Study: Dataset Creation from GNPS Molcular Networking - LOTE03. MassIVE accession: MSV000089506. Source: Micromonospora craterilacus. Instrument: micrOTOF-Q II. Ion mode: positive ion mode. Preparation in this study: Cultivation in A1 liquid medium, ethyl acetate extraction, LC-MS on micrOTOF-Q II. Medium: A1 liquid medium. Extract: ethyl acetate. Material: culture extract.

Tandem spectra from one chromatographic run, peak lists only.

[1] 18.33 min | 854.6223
297.125 | 18
321.258 | 15
339.268 | 27
340.271 | 32
368.266 | 17
413.260 | 42
420.177 | 16
428.308 | 60
429.324 | 47
430.342 | 16
446.335 | 44
447.329 | 30
464.338 | 51
465.342 | 100
466.349 | 31
609.404 | 22
708.471 | 17
709.491 | 16

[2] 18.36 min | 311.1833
140.052 | 6
167.069 | 3
266.131 | 100
267.135 | 16
295.061 | 16

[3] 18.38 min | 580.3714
96.041 | 33
266.115 | 28
311.172 | 34
312.139 | 86
313.143 | 37
334.253 | 27
351.243 | 36
352.241 | 34
378.156 | 31
382.308 | 69
383.312 | 30
388.197 | 27
400.303 | 100
401.322 | 52
550.238 | 37
556.251 | 25
577.355 | 32
578.339 | 27

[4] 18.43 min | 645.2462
266.124 | 8
293.182 | 4
312.133 | 30
313.160 | 6
333.189 | 11
334.120 | 100
335.117 | 40
336.123 | 4
336.216 | 3
337.235 | 5
355.130 | 4
363.260 | 7
375.155 | 5
381.191 | 3
400.228 | 3
440.195 | 4
442.217 | 5
643.358 | 5

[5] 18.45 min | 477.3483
95.081 | 7
105.070 | 5
312.130 | 5
320.294 | 19
321.294 | 4
338.311 | 97
339.317 | 18
374.286 | 100
375.293 | 15
376.278 | 31
377.281 | 7
415.327 | 9
441.267 | 3
442.356 | 11
443.168 | 3
460.200 | 9
475.173 | 6
477.346 | 13

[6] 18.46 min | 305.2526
91.060 | 45
95.078 | 40
97.063 | 100
99.043 | 30
103.057 | 44
105.071 | 46
106.065 | 30
107.095 | 50
108.096 | 43
109.095 | 36
111.074 | 31
119.088 | 28
165.183 | 34
247.204 | 31
261.113 | 48
269.230 | 30
287.193 | 34
289.233 | 36

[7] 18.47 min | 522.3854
95.081 | 19
105.068 | 15
320.172 | 14
322.179 | 17
347.198 | 12
361.279 | 12
379.297 | 19
387.316 | 12
451.303 | 13
452.314 | 12
461.180 | 14
468.359 | 100
469.353 | 22
470.334 | 18
484.403 | 16
486.359 | 37
520.229 | 11
520.389 | 20

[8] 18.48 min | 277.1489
91.048 | 43
95.082 | 30
103.056 | 39
106.062 | 36
111.033 | 23
116.051 | 32
121.026 | 71
128.062 | 32
129.072 | 38
134.059 | 27
135.144 | 10
149.025 | 100
151.897 | 10
163.130 | 36
258.105 | 29
260.031 | 32
260.175 | 12
275.105 | 62

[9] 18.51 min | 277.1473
91.049 | 12
96.063 | 12
103.084 | 10
106.064 | 12
107.089 | 13
109.102 | 12
111.059 | 13
116.058 | 10
119.059 | 14
121.036 | 56
128.070 | 24
129.078 | 11
149.022 | 100
150.047 | 14
175.091 | 14
203.064 | 13
248.025 | 14
275.250 | 12

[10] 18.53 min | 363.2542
95.078 | 3
96.090 | 2
97.059 | 3
105.104 | 3
119.075 | 3
287.199 | 2
290.257 | 2
307.266 | 3
308.279 | 11
309.283 | 4
316.294 | 2
326.280 | 3
343.259 | 5
344.269 | 2
345.252 | 2
346.174 | 2
361.224 | 4
363.254 | 100

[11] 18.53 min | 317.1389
95.089 | 5
107.087 | 5
109.116 | 4
119.084 | 3
149.074 | 3
243.104 | 2
256.109 | 4
258.127 | 7
269.187 | 34
270.192 | 13
296.294 | 4
297.299 | 9
298.317 | 12
299.137 | 3
315.105 | 4
315.197 | 2
315.323 | 6
317.141 | 100

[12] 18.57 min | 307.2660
91.055 | 42
102.093 | 24
105.071 | 100
107.082 | 51
109.081 | 29
113.089 | 19
117.069 | 35
129.071 | 30
132.075 | 24
135.144 | 24
255.162 | 21
271.188 | 29
273.192 | 41
287.209 | 90
288.211 | 40
289.208 | 20
305.179 | 40
305.294 | 67
